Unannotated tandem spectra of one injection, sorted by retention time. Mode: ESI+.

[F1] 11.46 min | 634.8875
101.0649 63
127.1470 64
153.1631 58
158.9643 359
164.0929 62
181.0902 69
223.0978 61
226.9515 999
228.9469 67
260.1769 62
298.3248 74
347.1075 59
362.9302 160
423.3081 63
440.7484 59
503.3199 62
548.6779 74
589.7216 66
631.4539 90
632.2806 64
632.4917 93
632.5259 59

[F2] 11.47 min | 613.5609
122.0947 179
151.1495 179
211.0514 202
226.9556 183
234.1218 229
237.1495 339
239.1059 202
283.3257 320
303.1971 191
311.3187 187
333.2614 191
344.3135 191
345.2448 179
355.0712 397
402.9850 195
442.2498 259
543.5192 267
553.4153 275
570.4897 252
576.8729 187
611.4106 393
611.5307 999

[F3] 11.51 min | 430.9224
90.9784 59
91.9824 55
133.0740 57
158.9644 554
165.0888 55
226.9514 999
227.9518 79
233.1065 55
235.1365 74
238.1154 59
291.1982 64
292.0819 54
293.1382 65
295.1171 65
306.1598 55
318.1787 61
320.1521 59
361.1059 54
361.1534 56
428.2157 77
429.2859 124
429.3274 127

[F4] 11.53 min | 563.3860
150.0745 105
158.9666 274
193.0843 101
226.9510 999
249.1025 108
267.1607 94
270.1323 110
284.2918 110
294.1471 105
301.1692 103
323.1401 92
333.2065 99
373.2182 94
445.3897 114
457.4498 97
474.2976 99
483.3607 94
499.3905 121
561.3102 200
561.3644 112
561.4521 112
563.3800 837

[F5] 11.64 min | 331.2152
123.0816 755
123.1258 555
153.0908 266
178.1222 666
180.0719 844
191.0649 777
195.1054 999
233.0929 710
240.2577 710
247.0864 755
252.7657 511
270.2398 621
273.1529 777
274.1638 755
280.0513 866
287.1535 599
304.2715 777
305.2165 422
314.2394 910
329.1740 821

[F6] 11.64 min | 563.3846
85.8648 101
158.9624 162
195.0637 125
207.1327 92
221.1470 92
226.9529 999
227.0342 92
233.1081 92
267.1535 121
268.2966 97
282.3144 166
284.2926 130
285.2982 105
295.1511 92
451.2410 117
495.2793 95
560.3531 95
561.2252 103
561.3357 265
561.3539 321
561.4760 134
561.5331 99

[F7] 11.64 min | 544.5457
205.0424 500
219.0918 541
221.1174 478
226.9502 853
261.1434 489
306.2014 551
335.2254 500
366.9117 624
401.2159 489
475.3334 614
479.3134 832
480.2102 500
485.3474 739
485.4594 489
486.4235 489
501.2815 635
541.3978 999
541.4933 520
542.4902 718
542.5740 635
542.7483 489
542.8271 489

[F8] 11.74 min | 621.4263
111.1216 196
153.1674 196
216.9217 296
226.9522 248
233.1724 240
249.1152 192
274.1512 184
291.1613 184
309.2045 196
318.2253 188
325.1613 284
353.2525 180
362.9317 200
380.2570 208
402.3178 196
438.2737 188
489.4059 184
508.3688 244
618.3694 184
619.4069 384
619.4951 468
621.4171 999

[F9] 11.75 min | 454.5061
111.0458 605
123.0441 631
123.1125 710
165.1317 683
226.2252 618
226.2524 999
227.2711 605
231.2594 591
254.2800 631
258.2752 605
259.2716 578
261.0244 565
263.1251 539
287.2007 552
299.9161 631
316.1898 591
321.1818 605
330.2081 644
345.1586 618
397.2350 552
436.5327 578
452.8038 578

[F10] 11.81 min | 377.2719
83.8757 416
106.9509 388
107.9680 463
109.1022 426
153.0618 611
155.9663 388
163.0698 629
164.1568 435
179.0752 388
188.9094 388
193.0820 435
205.1230 388
207.0631 435
239.8578 361
304.2866 370
317.2078 370
319.1533 833
374.2350 388
375.2159 999
375.2455 573
375.3277 435
377.2723 444

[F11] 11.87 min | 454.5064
107.9700 161
123.1181 164
124.1198 140
128.1162 140
175.1154 146
198.2206 149
226.2518 765
227.2567 222
230.2483 319
242.8662 143
254.2845 999
258.2806 425
261.1476 152
310.3420 222
324.3476 155
327.9600 176
385.2572 146
387.1464 170
431.6992 146
436.4849 829
437.4915 206
447.9186 143

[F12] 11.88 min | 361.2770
90.9794 333
97.0656 384
102.9343 376
123.0421 384
134.0358 290
158.9655 999
177.0831 376
178.9898 333
191.0738 410
204.1179 444
222.1227 299
226.9510 435
227.0350 350
237.1006 376
249.1407 341
293.1723 384
305.2489 324
313.1970 359
316.1344 307
359.1127 299
359.1868 410
359.2334 341

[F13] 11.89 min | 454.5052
148.8459 133
161.0577 136
198.2207 308
202.2243 148
226.2228 148
226.2523 989
230.2486 468
240.2644 199
250.2506 151
254.2846 999
255.2809 202
258.2789 646
259.2402 139
273.1405 148
282.3247 196
310.3346 136
315.1722 148
369.2762 151
386.1870 142
421.2220 142
436.4856 923
437.4933 344

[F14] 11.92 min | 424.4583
115.0732 278
121.0632 324
123.0398 318
136.0432 238
137.0595 649
141.0895 271
172.1713 999
193.0816 503
209.0493 245
219.1542 271
227.1277 251
240.0639 251
241.1413 377
252.1432 291
267.1225 318
282.1675 344
291.1525 258
292.1572 265
335.1824 265
357.2327 251
365.1837 311
422.2970 251

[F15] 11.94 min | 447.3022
107.9656 295
153.0514 314
158.9619 402
174.9353 302
187.1430 283
190.9825 421
193.0859 270
196.0575 270
223.0515 320
235.1274 295
291.1156 295
293.1748 327
301.1832 364
319.1952 295
333.1517 415
336.2504 302
351.2461 364
373.2217 277
387.2642 270
445.1751 289
445.2670 936
445.3606 999

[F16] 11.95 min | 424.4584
123.0420 198
123.1138 181
163.0692 181
169.0423 186
170.0842 177
172.1693 999
173.1032 215
179.1065 207
181.0819 181
205.1223 181
205.1508 181
236.0561 186
237.1061 169
273.1401 169
279.1517 190
287.1638 173
305.1669 211
307.1182 219
337.1817 186
345.2034 173
422.2406 278
422.2807 173

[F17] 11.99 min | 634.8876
158.9633 209
195.0781 64
207.1000 64
226.9532 999
227.9566 70
228.9581 69
270.2830 78
278.2396 75
294.9427 94
362.9236 108
475.3866 69
497.3585 68
503.3984 80
517.3928 67
568.4472 98
631.4713 100
631.4976 88
631.5103 96
631.5503 75
633.3314 85
633.3647 90
633.3859 133

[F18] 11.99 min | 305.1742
95.0931 296
97.0655 535
126.9742 506
197.0484 999
204.1746 549
212.1051 675
247.1284 872
259.1313 394
288.1939 732
303.1436 915

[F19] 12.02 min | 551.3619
158.9829 180
196.1021 183
197.1236 166
254.2872 586
255.2751 183
256.3033 183
260.1315 163
266.2762 210
282.3135 288
283.3118 213
285.2971 176
291.2493 163
337.1635 203
345.0963 166
464.5180 230
466.5272 213
493.5517 173
548.3062 250
549.3176 372
549.3582 420
549.4056 227
551.3618 999

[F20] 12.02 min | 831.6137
131.9376 415
175.9614 432
226.9487 660
277.1083 390
323.1829 406
338.2534 457
354.8963 567
362.9265 719
365.2784 398
375.2432 381
415.3152 381
422.8791 390
425.0823 390
464.3416 432
496.3108 440
500.3406 390
515.3342 457
522.5999 999
522.6478 440
523.6031 880
600.6065 440
681.5641 398

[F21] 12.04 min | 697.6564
109.0685 346
158.9646 999
181.1365 354
218.1649 354
226.9530 984
233.1325 369
249.1116 438
266.2565 430
273.1498 377
302.2232 454
335.2583 384
348.1827 400
354.8847 377
368.9925 407
373.2716 400
430.9112 392
445.3711 684
483.2813 346
520.5883 346
630.4636 407
662.8068 361
695.6155 661

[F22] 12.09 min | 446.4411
107.9613 523
175.0337 654
177.0955 999
178.9811 523
188.9856 642
233.1123 535
277.1396 618
294.9526 618
319.2193 642
321.2423 678
335.2178 583
347.2879 583
379.1970 642
385.2242 595
385.2614 595
389.3111 571
391.2242 535
403.2651 606
429.2815 535
430.3130 606
444.3240 868
444.3499 785

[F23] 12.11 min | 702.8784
106.9544 81
112.1094 99
158.9592 140
163.0698 89
165.0931 83
175.1330 84
226.9521 999
294.9331 211
362.9258 243
363.9360 104
376.2493 93
429.2936 96
430.9104 162
431.4117 93
448.3546 93
699.4948 106
699.6260 143
699.9811 91
700.6002 155
700.6900 96
700.9075 94
701.3186 103

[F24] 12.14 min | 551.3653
125.0594 277
137.1411 319
226.9538 271
254.2849 999
255.2899 452
262.1774 313
270.3146 385
282.3134 837
293.1241 349
309.1192 307
310.3079 337
332.0814 295
338.3490 289
338.3856 301
339.0120 331
448.7693 313
463.3905 307
492.5551 325
493.3525 361
548.3870 349
549.3582 379
549.5763 518

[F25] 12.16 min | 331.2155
105.0674 627
120.0906 999
135.0004 783
158.9655 646
170.0895 646
203.1065 744
209.8702 607
211.1495 901
217.0994 979
217.1199 803
240.2643 764
246.2241 764
268.2677 881
273.1568 705
275.1208 411
285.1709 568
289.1744 685
291.9666 529
299.1142 666
308.1169 392
329.1790 822
329.2056 979

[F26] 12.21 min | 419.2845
153.0589 586
158.9663 379
169.1225 448
173.1085 431
199.0956 370
205.1565 396
235.1365 637
250.2218 396
251.0884 405
253.1077 456
263.1627 388
293.2430 388
331.2162 500
331.2508 396
333.1752 405
359.2626 637
361.2686 448
401.2959 422
402.2374 405
417.2506 999
417.2964 680
417.3492 465

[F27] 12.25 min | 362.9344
109.0646 85
120.0907 85
135.1232 93
138.0750 82
150.0308 93
158.9639 889
191.0654 89
193.0812 187
219.0983 153
224.0607 91
226.9529 324
291.1988 91
297.1360 112
305.1687 96
311.0062 85
343.1870 87
360.2856 87
361.1614 276
361.1933 299
361.2324 450
361.2712 999
361.3694 84

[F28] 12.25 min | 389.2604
149.0208 547
149.1010 559
150.0723 559
151.0736 511
179.1095 523
187.0889 500
189.0952 606
195.0670 630
235.0973 547
249.1059 523
259.0513 511
271.1378 476
273.1472 500
329.2369 999
333.2831 500
335.2007 606
345.1560 523
369.1999 487
375.2284 797
387.1887 476
387.1982 868
387.2407 903

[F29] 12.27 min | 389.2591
93.0717 465
111.0815 445
121.0236 425
137.0919 455
148.0841 415
149.0308 406
177.0825 455
188.9825 860
191.0732 564
193.1089 445
202.0072 465
235.0998 386
251.9595 524
261.1418 534
275.1238 435
283.1494 395
291.1528 504
293.1373 435
319.1841 801
329.1810 465
334.1586 415
387.2388 999

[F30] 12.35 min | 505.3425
106.9507 276
137.0570 221
159.1111 242
164.9225 217
196.1108 196
205.1255 209
209.0897 280
224.0994 230
272.9597 196
273.2261 196
277.1799 217
279.1135 192
291.2259 196
293.1481 276
371.1619 196
435.2333 297
470.7762 196
502.3907 259
503.2929 389
503.3220 999
503.4041 907
503.5225 213

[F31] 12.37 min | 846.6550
158.9631 294
173.0302 269
175.1284 249
226.9550 299
323.1212 228
362.9221 249
387.2674 233
393.0424 233
437.0706 228
438.1115 228
446.2600 228
489.8810 238
522.5958 999
523.5977 380
523.6456 259
528.9650 264
554.3474 259
566.8667 228
734.3487 228
773.4684 228
843.7406 314
844.5710 238

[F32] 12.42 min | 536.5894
124.8949 310
226.9493 292
254.2853 999
255.2870 456
256.2660 771
282.3159 491
284.2964 584
293.2200 345
293.2473 280
322.2585 280
371.3258 286
418.3640 315
474.3593 286
476.3120 280
493.5468 403
495.2683 573
496.8311 327
533.3150 444
534.3016 403
534.3318 315
534.3627 362
534.5729 333

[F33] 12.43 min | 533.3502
137.0612 445
177.1626 420
235.1311 563
256.2644 630
261.1187 428
285.0337 420
305.1134 411
319.2278 521
361.2621 420
362.3183 428
377.2556 428
443.3726 462
471.3102 840
494.5534 445
497.3325 420
513.3564 512
530.5148 580
531.2999 437
531.3692 756
531.4034 420
531.4364 999
531.4857 840

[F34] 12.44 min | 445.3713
99.0520 389
99.0817 509
123.0443 389
132.9892 416
173.0196 407
179.0614 425
233.1207 453
235.0208 389
235.1276 509
247.1650 500
249.1132 453
263.1224 407
289.2252 509
321.1326 389
345.2814 490
347.1664 398
359.2013 389
359.2266 389
377.1969 398
442.4098 583
443.3468 934
443.4149 999

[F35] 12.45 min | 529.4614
145.9919 556
151.0784 607
158.9653 695
226.9499 822
237.1033 556
263.1257 936
265.0973 758
265.1797 594
275.1605 543
289.1541 632
361.2538 543
366.9085 645
400.3320 569
403.1764 569
415.2709 683
469.3537 556
473.2839 543
473.3142 771
526.3431 872
526.6050 809
527.2989 581
527.4456 999

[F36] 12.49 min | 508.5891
107.0884 184
123.0464 200
158.9712 230
163.0743 207
193.0849 204
208.0115 207
209.0807 188
233.1114 177
237.1112 319
238.9577 181
244.1309 177
247.1742 292
251.1219 192
252.1302 200
254.2879 184
255.0874 211
258.2986 184
296.1849 192
465.4987 173
489.3549 184
505.3369 999
506.3458 411

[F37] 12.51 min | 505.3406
164.8326 101
191.1034 92
234.2400 94
239.1145 88
256.2794 154
293.0929 90
303.1200 107
305.1296 90
347.2919 90
349.1898 97
373.2715 90
387.2030 88
418.2648 88
443.3542 111
459.3198 96
471.7473 92
483.5438 90
503.2568 92
503.3117 259
503.3692 264
503.4008 388
505.3343 999

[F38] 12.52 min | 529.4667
158.9627 639
200.9533 376
224.9816 471
226.9515 591
235.1272 392
249.1398 416
249.1823 376
260.1730 376
263.2027 464
267.1633 376
289.1976 408
307.1634 376
334.2823 408
465.2766 384
475.2912 424
489.3734 456
497.8191 623
527.3062 639
527.3444 408
527.4376 671
527.4496 999
527.5913 440

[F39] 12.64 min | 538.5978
111.0085 182
134.1026 155
137.0551 148
200.9710 182
207.1031 161
251.1270 212
254.2834 252
256.2623 437
257.2704 219
282.3158 447
284.2940 373
319.1105 151
329.0783 165
342.2046 161
499.1718 161
506.5315 151
535.3090 229
535.3480 252
535.3906 185
536.2854 212
536.5832 525
538.5963 999

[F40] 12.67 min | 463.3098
111.0062 307
119.0873 301
123.0422 544
139.0754 352
156.0804 301
158.9806 288
191.0295 326
209.0810 371
221.1475 333
233.0813 467
249.1058 378
255.1577 326
304.2409 339
343.2136 326
349.2613 474
375.1550 391
389.2477 326
460.2725 435
461.2201 333
461.2719 999
461.2812 659
461.3560 403

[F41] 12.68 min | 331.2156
111.0817 110
135.1167 152
136.0432 175
213.0801 209
215.0632 182
225.0658 118
241.2650 137
245.1292 163
249.1059 103
268.2581 137
269.1324 179
311.1570 144
329.1465 167
329.1971 114
331.2107 999

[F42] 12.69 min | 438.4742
106.9527 714
123.0444 666
137.0595 650
165.0043 809
186.2024 666
207.1372 634
209.0667 634
217.1259 730
221.8407 650
232.9124 793
235.1339 793
237.1034 666
253.2538 714
276.3141 650
301.2109 698
308.1695 730
321.1429 666
371.1572 999
371.1834 825
375.2707 650
377.2706 682
403.2631 650

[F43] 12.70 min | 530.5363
123.0819 662
166.8964 687
226.9494 649
257.1326 662
263.1709 712
268.2971 587
279.0568 687
320.1703 574
349.2054 949
403.2627 637
432.2196 587
445.3098 574
449.2499 699
459.2651 612
471.2885 587
473.3966 587
477.6673 799
514.3488 649
527.3891 612
528.3030 649
528.4075 999
528.5624 599

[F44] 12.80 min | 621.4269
123.0421 358
151.1518 365
170.0480 358
216.9231 872
226.9554 999
263.1483 380
283.3114 380
336.2398 388
465.2904 350
499.3132 388
508.5549 515
520.5814 455
521.5882 432
551.3427 380
553.2463 358
591.3897 350
600.5242 358
618.3588 410
618.4905 455
619.3566 723
619.4041 492
619.4698 477

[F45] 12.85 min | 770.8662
108.0821 141
158.9618 216
175.0333 127
184.0716 156
223.0931 71
226.9514 999
257.1770 87
279.1230 73
294.9359 252
297.1688 90
340.8904 104
362.9253 435
363.9341 77
369.2183 87
385.1936 79
417.3294 71
427.3298 71
430.9131 125
568.8877 88
713.6814 77
767.7307 76
768.6584 87

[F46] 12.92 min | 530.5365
123.1128 599
226.9455 662
251.1044 557
275.1539 484
279.1574 526
294.9362 505
333.2865 547
391.2843 526
395.1679 494
401.4080 484
415.3521 526
425.1031 505
433.3500 810
443.4011 547
445.4066 494
446.3312 484
461.3476 484
471.3548 736
488.4729 894
527.4481 967
527.8502 494
528.8409 999

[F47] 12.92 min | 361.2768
117.0673 410
158.9627 999
171.1060 428
179.0667 375
192.0762 401
227.0226 419
230.1099 375
239.1210 392
241.1381 375
247.1682 392
249.1026 366
249.1308 366
250.1938 366
255.1576 517
271.1506 366
275.1632 392
301.1451 401
303.1205 401
315.1544 401
316.2648 401
359.2114 384
359.2456 366

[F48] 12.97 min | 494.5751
158.9659 683
183.1004 358
205.0772 375
209.0869 425
221.8556 425
226.9509 999
235.1004 383
242.9312 383
253.1082 533
267.2226 383
271.3181 358
279.1202 350
279.1468 416
373.2264 375
406.1877 391
411.6574 366
434.2915 375
436.7878 416
463.7808 458
476.3420 441
491.2301 366
491.3080 391

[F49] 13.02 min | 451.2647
107.0822 546
107.9696 443
178.9882 566
181.0909 463
188.9808 597
190.9824 453
193.1946 474
235.1234 886
237.1090 453
253.1392 535
256.2711 463
261.0212 453
277.1763 484
289.1063 484
312.9177 453
335.1780 731
362.2450 515
371.2835 474
419.2464 556
448.2845 649
449.1974 742
449.2756 999

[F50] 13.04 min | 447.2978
109.1082 129
111.0083 112
156.0779 105
158.9677 176
165.0630 112
179.0322 98
179.9575 105
188.9845 103
205.0856 105
233.1147 152
245.0170 116
249.1466 98
277.1426 127
287.8054 116
289.2151 100
319.8748 112
353.2226 100
387.2254 116
445.2746 174
445.3345 241
445.3688 138
447.2926 999

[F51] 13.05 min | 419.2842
110.1126 255
123.0775 216
136.0780 234
158.9630 398
163.0720 234
167.1485 203
213.1033 212
215.0894 208
217.0989 212
237.1064 316
277.1883 221
293.1684 342
313.2071 203
333.1617 272
351.1794 234
360.2257 203
360.2635 203
391.2253 208
401.2446 238
417.2364 467
417.2834 424
419.2783 999

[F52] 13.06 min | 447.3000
109.9854 87
124.0467 93
124.9972 93
159.9635 100
175.1101 85
193.0819 122
193.1151 78
269.1425 93
275.1246 125
319.1864 93
329.2154 93
333.2875 84
349.2468 85
354.7396 84
363.1673 80
379.1443 84
387.3169 91
400.2365 91
445.2432 223
445.2731 271
445.3587 314
447.2939 999

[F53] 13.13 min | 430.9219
90.9754 117
115.1543 70
123.0752 69
137.1410 80
158.9636 999
203.1434 72
226.9521 274
237.1401 80
249.1811 120
265.1117 81
277.1516 80
301.1831 70
307.1674 83
309.2744 80
321.2717 83
343.1545 70
363.1781 91
371.2944 77
372.2462 72
373.3004 86
390.0805 72
429.2585 169

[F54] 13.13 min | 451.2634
111.0020 109
125.0171 95
137.0548 90
155.0699 93
158.0759 107
162.9373 95
219.1364 95
231.0982 117
239.7370 95
276.1254 100
295.1927 105
308.9805 126
331.2114 93
362.7724 95
382.1493 107
383.2226 112
384.7215 100
449.2024 150
449.2696 285
449.3197 147
449.3355 95
451.2581 999

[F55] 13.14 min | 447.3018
121.0654 304
174.0185 351
175.0282 493
177.0907 324
188.9965 311
235.1346 297
246.9367 324
307.1534 304
349.1942 358
381.3016 317
383.2863 304
387.1894 331
389.2869 297
390.1985 304
391.2332 297
400.2604 304
428.2812 297
429.2961 297
445.2722 999
445.2775 864
445.3307 925
445.3659 696

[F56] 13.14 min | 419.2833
149.0936 494
155.0699 441
158.9645 494
171.0643 398
205.0827 451
221.1178 473
226.9717 473
263.0902 441
267.1898 494
291.1612 430
307.2337 430
321.1361 451
331.1570 398
341.1738 398
345.1520 398
355.2153 441
359.2479 398
359.2781 408
361.2076 527
361.2463 591
417.2481 999
417.3088 559

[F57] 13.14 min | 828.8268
132.1420 244
158.9637 635
218.9214 231
226.9520 923
228.9610 209
286.9113 240
319.1524 209
322.1713 231
323.1867 235
352.8961 679
354.0609 226
355.0779 519
362.9263 577
420.8871 262
430.9137 373
486.1786 213
488.8740 249
556.8607 218
603.5274 231
759.5690 999
760.5783 781
767.6612 226

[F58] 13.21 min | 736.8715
56.9064 202
175.1365 184
226.9521 557
228.9644 197
242.9207 289
253.0663 276
268.1574 206
271.0758 346
362.9270 999
371.1302 219
378.9091 184
384.2188 193
408.2082 184
430.9180 600
459.3257 206
460.6532 197
528.2608 184
566.9135 197
587.2403 202
634.8693 276
702.8716 298
734.3710 245

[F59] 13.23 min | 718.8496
158.9616 539
173.1036 398
181.0781 380
189.0487 407
223.1322 354
226.9468 999
242.9232 796
244.9162 451
276.1555 380
288.9312 371
310.9112 354
310.9304 513
315.1866 424
337.1642 398
362.9472 354
378.8902 539
446.8407 371
451.2534 539
468.8309 380
516.0449 442
644.7582 407
675.3858 380

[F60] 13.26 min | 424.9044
81.0256 311
140.0064 340
209.1587 319
214.9172 999
220.9315 992
232.9314 514
265.1733 311
288.9247 825
293.1616 297
295.1859 680
305.1719 507
316.1906 319
333.1448 340
337.2040 340
354.2070 333
354.7166 319
363.8878 362
380.8911 492
381.8887 333
391.8909 319
393.3659 442
423.2381 594

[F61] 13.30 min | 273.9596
114.9493 350
127.0728 433
131.0567 400
137.0222 341
140.9152 999
147.0157 450
155.9560 408
158.9281 866
160.9899 350
164.0188 441
170.9251 391
171.1086 375
176.9312 400
194.9501 375
198.0553 350
211.9194 333
217.0290 366
232.9241 708
237.8823 366
240.9373 441
251.0634 341
260.8095 391

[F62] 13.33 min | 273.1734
104.1086 509
112.8971 370
129.9471 509
134.1000 361
140.9177 999
158.9235 684
158.9904 509
161.0196 435
170.9263 768
176.9359 527
179.0347 435
181.0135 462
181.0322 379
184.1222 537
186.9213 361
190.9413 370
202.9476 407
208.9570 361
211.9396 398
216.0038 500
233.9052 481
238.8901 537

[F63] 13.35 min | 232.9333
96.9320 356
119.9749 271
127.9064 279
128.0640 279
131.0088 390
135.0790 313
146.9625 381
152.9678 288
158.9271 372
160.9030 305
160.9216 322
162.9498 398
164.9810 406
172.0182 339
173.9947 330
174.9701 356
186.9225 474
187.0232 279
190.9440 999
216.9379 347
226.9715 415
228.8976 330

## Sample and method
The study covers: Acropora, Porites
Mass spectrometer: maXis
Study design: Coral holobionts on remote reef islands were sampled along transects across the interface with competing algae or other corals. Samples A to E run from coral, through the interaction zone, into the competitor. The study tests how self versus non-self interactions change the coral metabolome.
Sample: method: maXis qTOF positive mode; extract: 70% methanol; material: coral or algae tissue disc; transect sample: C; setting: Starbuck island
Study: Southern Line Islands Coral Interactions metabolome
